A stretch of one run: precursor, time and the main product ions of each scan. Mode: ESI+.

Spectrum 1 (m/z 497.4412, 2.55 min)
peak 89.060 / 18, peak 90.064 / 2, peak 133.085 / 24, peak 134.090 / 10, peak 177.111 / 13, peak 178.115 / 6, peak 184.073 / 7, peak 185.074 / 3, peak 195.122 / 4, peak 239.149 / 3, peak 283.174 / 100, peak 284.179 / 72, peak 479.390 / 3, peak 480.397 / 45

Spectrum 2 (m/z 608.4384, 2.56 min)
peak 104.106 / 2, peak 124.999 / 2, peak 184.072 / 47, peak 367.334 / 2, peak 497.064 / 1, peak 532.379 / 4, peak 550.385 / 100, peak 591.342 / 3, peak 606.431 / 2

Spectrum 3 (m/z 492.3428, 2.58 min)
peak 71.074 / 1, peak 86.098 / 1, peak 125.001 / 1, peak 163.016 / 3, peak 251.047 / 2, peak 307.111 / 3, peak 363.171 / 12, peak 419.231 / 4, peak 433.260 / 2, peak 433.278 / 4, peak 475.294 / 10, peak 484.089 / 1, peak 490.778 / 1, peak 492.341 / 100

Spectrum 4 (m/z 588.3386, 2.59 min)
peak 104.105 / 2, peak 104.109 / 2, peak 219.175 / 11, peak 367.332 / 4, peak 383.313 / 3, peak 383.335 / 13, peak 468.195 / 8, peak 468.224 / 3, peak 529.274 / 2, peak 532.309 / 8, peak 553.322 / 4, peak 553.387 / 5, peak 571.401 / 4, peak 588.335 / 100

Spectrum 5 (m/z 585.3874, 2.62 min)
peak 163.112 / 2, peak 203.138 / 2, peak 204.146 / 2, peak 219.174 / 68, peak 220.177 / 83, peak 221.180 / 39, peak 371.223 / 2, peak 372.234 / 3, peak 383.332 / 6, peak 461.352 / 1, peak 512.306 / 1, peak 568.378 / 3, peak 583.505 / 3, peak 585.392 / 100

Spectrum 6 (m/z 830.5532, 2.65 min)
peak 184.072 / 12, peak 581.242 / 1, peak 637.306 / 4, peak 638.305 / 3, peak 656.779 / 1, peak 712.448 / 2, peak 735.268 / 1, peak 776.526 / 1, peak 791.911 / 3, peak 794.529 / 4, peak 800.424 / 6, peak 812.540 / 27, peak 827.857 / 1, peak 830.553 / 100

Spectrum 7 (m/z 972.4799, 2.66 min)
peak 525.179 / 3, peak 581.243 / 20, peak 582.247 / 1, peak 635.259 / 1, peak 637.304 / 100, peak 638.312 / 8, peak 654.331 / 38, peak 655.335 / 2, peak 972.483 / 19

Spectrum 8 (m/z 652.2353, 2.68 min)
peak 184.073 / 50, peak 185.076 / 7, peak 361.171 / 2, peak 496.345 / 6, peak 525.178 / 3, peak 579.218 / 4, peak 635.290 / 100, peak 637.308 / 2, peak 644.324 / 2

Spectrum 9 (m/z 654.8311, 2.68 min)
peak 239.047 / 2, peak 337.025 / 12, peak 393.087 / 12, peak 469.118 / 8, peak 525.180 / 31, peak 526.183 / 5, peak 579.379 / 1, peak 581.241 / 84, peak 582.247 / 21, peak 635.260 / 3, peak 637.303 / 100, peak 638.310 / 52, peak 638.959 / 2, peak 639.348 / 1

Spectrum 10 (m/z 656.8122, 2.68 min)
peak 337.024 / 2, peak 338.028 / 2, peak 394.090 / 2, peak 525.180 / 2, peak 526.184 / 5, peak 527.186 / 11, peak 581.241 / 4, peak 582.246 / 12, peak 583.250 / 44, peak 584.253 / 2, peak 637.304 / 8, peak 638.309 / 3, peak 639.311 / 100, peak 640.316 / 6

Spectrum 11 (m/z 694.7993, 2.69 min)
peak 59.061 / 8, peak 184.074 / 6, peak 469.102 / 5, peak 525.185 / 10, peak 579.530 / 14, peak 581.241 / 47, peak 637.305 / 100, peak 656.248 / 5, peak 656.280 / 24, peak 656.784 / 7, peak 658.269 / 5, peak 665.277 / 13, peak 686.290 / 42, peak 694.803 / 82

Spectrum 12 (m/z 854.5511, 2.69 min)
peak 184.072 / 10, peak 630.414 / 1, peak 637.302 / 4, peak 637.328 / 1, peak 654.324 / 2, peak 708.448 / 2, peak 735.276 / 3, peak 736.265 / 1, peak 753.279 / 2, peak 794.317 / 2, peak 795.478 / 1, peak 818.537 / 7, peak 836.543 / 24, peak 854.554 / 100

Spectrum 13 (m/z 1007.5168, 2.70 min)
peak 88.114 / 6, peak 354.335 / 6, peak 369.298 / 5, peak 581.243 / 15, peak 637.304 / 100, peak 638.316 / 7, peak 654.331 / 20, peak 724.359 / 5, peak 724.407 / 62, peak 725.402 / 4, peak 947.511 / 19, peak 965.531 / 4, peak 990.632 / 5, peak 1007.519 / 18

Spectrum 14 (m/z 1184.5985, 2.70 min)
peak 119.085 / 3, peak 263.128 / 1, peak 307.118 / 2, peak 397.200 / 6, peak 411.179 / 3, peak 531.274 / 100, peak 548.298 / 11, peak 637.304 / 8, peak 654.331 / 3, peak 1184.602 / 42

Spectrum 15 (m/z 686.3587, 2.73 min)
peak 369.183 / 5, peak 557.205 / 4, peak 613.266 / 12, peak 669.330 / 100, peak 686.357 / 16

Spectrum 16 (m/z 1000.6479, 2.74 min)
peak 151.096 / 44, peak 347.316 / 47, peak 363.177 / 1, peak 364.342 / 100, peak 581.245 / 1, peak 637.302 / 12, peak 654.334 / 3, peak 710.391 / 1, peak 711.397 / 1, peak 1000.641 / 44

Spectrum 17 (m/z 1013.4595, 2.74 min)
peak 376.317 / 13, peak 377.322 / 6, peak 581.239 / 6, peak 637.305 / 34, peak 638.299 / 8, peak 654.334 / 8, peak 659.289 / 13, peak 736.411 / 21, peak 893.259 / 13, peak 911.272 / 8, peak 974.428 / 21, peak 974.929 / 100, peak 975.429 / 10, peak 1013.454 / 38

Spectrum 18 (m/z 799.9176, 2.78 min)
peak 184.072 / 56, peak 581.224 / 78, peak 637.289 / 32, peak 637.304 / 52, peak 659.289 / 44, peak 712.460 / 47, peak 740.422 / 24, peak 764.498 / 25, peak 768.652 / 20, peak 781.504 / 35, peak 781.546 / 35, peak 791.403 / 100, peak 799.907 / 34, peak 799.927 / 41

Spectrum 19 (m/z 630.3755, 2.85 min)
peak 100.112 / 12, peak 119.085 / 9, peak 133.065 / 3, peak 177.086 / 1, peak 263.130 / 6, peak 307.120 / 5, peak 397.196 / 5, peak 411.171 / 2, peak 411.189 / 2, peak 529.568 / 2, peak 531.230 / 1, peak 531.275 / 42, peak 570.253 / 2, peak 630.379 / 100

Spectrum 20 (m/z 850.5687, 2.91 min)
peak 119.085 / 7, peak 184.072 / 21, peak 263.126 / 7, peak 303.288 / 11, peak 320.318 / 12, peak 397.197 / 10, peak 531.273 / 100, peak 548.286 / 6, peak 548.310 / 6, peak 667.446 / 18, peak 791.435 / 30, peak 791.472 / 6, peak 832.534 / 18, peak 832.575 / 26

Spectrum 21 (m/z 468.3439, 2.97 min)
peak 89.060 / 1, peak 98.985 / 1, peak 133.085 / 2, peak 149.023 / 1, peak 283.174 / 14, peak 327.332 / 3, peak 407.286 / 2, peak 409.297 / 5, peak 415.353 / 1, peak 425.302 / 13, peak 450.325 / 13, peak 451.361 / 8, peak 451.384 / 2, peak 468.340 / 100

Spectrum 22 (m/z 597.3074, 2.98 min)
peak 59.063 / 11, peak 269.133 / 1, peak 403.214 / 2, peak 455.138 / 3, peak 506.380 / 1, peak 510.391 / 1, peak 537.290 / 14, peak 539.389 / 2, peak 597.306 / 100

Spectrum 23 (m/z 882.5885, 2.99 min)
peak 184.073 / 14, peak 660.420 / 3, peak 698.481 / 2, peak 700.436 / 1, peak 700.479 / 1, peak 738.476 / 1, peak 756.482 / 3, peak 806.530 / 1, peak 823.495 / 1, peak 828.551 / 16, peak 846.565 / 36, peak 864.572 / 48, peak 879.752 / 1, peak 882.581 / 100

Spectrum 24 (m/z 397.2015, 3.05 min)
peak 101.061 / 15, peak 119.086 / 63, peak 133.064 / 9, peak 149.021 / 29, peak 150.026 / 19, peak 232.938 / 6, peak 234.961 / 6, peak 250.079 / 8, peak 261.149 / 11, peak 263.125 / 13, peak 274.970 / 9, peak 337.238 / 10, peak 380.221 / 21, peak 397.198 / 100

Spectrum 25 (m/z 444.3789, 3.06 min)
peak 59.063 / 52, peak 130.932 / 2, peak 175.913 / 1, peak 184.085 / 4, peak 310.204 / 2, peak 315.179 / 3, peak 324.228 / 3, peak 342.232 / 1, peak 360.244 / 1, peak 409.361 / 3, peak 427.175 / 1, peak 427.302 / 11, peak 444.381 / 100

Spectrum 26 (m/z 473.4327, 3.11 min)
peak 59.065 / 6, peak 70.071 / 3, peak 88.078 / 9, peak 88.084 / 5, peak 88.113 / 100, peak 151.121 / 2, peak 340.286 / 13, peak 340.301 / 3, peak 353.193 / 3, peak 413.263 / 16, peak 438.321 / 48, peak 438.345 / 14, peak 455.384 / 7, peak 473.436 / 99

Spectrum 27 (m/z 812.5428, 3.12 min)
peak 184.074 / 11, peak 383.318 / 1, peak 496.337 / 1, peak 646.400 / 1, peak 690.493 / 1, peak 708.499 / 1, peak 708.537 / 1, peak 776.523 / 8, peak 794.530 / 18, peak 812.541 / 100

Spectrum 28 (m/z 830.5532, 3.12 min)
peak 184.073 / 13, peak 478.330 / 1, peak 531.272 / 3, peak 594.378 / 1, peak 650.509 / 1, peak 672.423 / 1, peak 686.434 / 1, peak 712.453 / 1, peak 794.534 / 5, peak 812.541 / 21, peak 827.872 / 1, peak 830.552 / 100

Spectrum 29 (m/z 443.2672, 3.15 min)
peak 309.209 / 14, peak 323.225 / 100, peak 327.220 / 5, peak 341.236 / 43, peak 359.245 / 3, peak 383.246 / 28, peak 401.258 / 8, peak 443.266 / 23

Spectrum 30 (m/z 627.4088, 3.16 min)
peak 219.173 / 72, peak 283.201 / 3, peak 427.292 / 4, peak 434.395 / 4, peak 454.748 / 2, peak 455.273 / 8, peak 507.368 / 3, peak 552.409 / 2, peak 567.378 / 2, peak 609.431 / 4, peak 610.399 / 2, peak 625.401 / 3, peak 625.436 / 3, peak 627.415 / 100

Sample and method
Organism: Rattus norvegicus
Treatment: ad libitum feeding
Method: reversed phase LC-QTOF
Material: plasma
Feeding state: Fast
Genotype: high capacity runner
Time: 52 weeks of diet
Project: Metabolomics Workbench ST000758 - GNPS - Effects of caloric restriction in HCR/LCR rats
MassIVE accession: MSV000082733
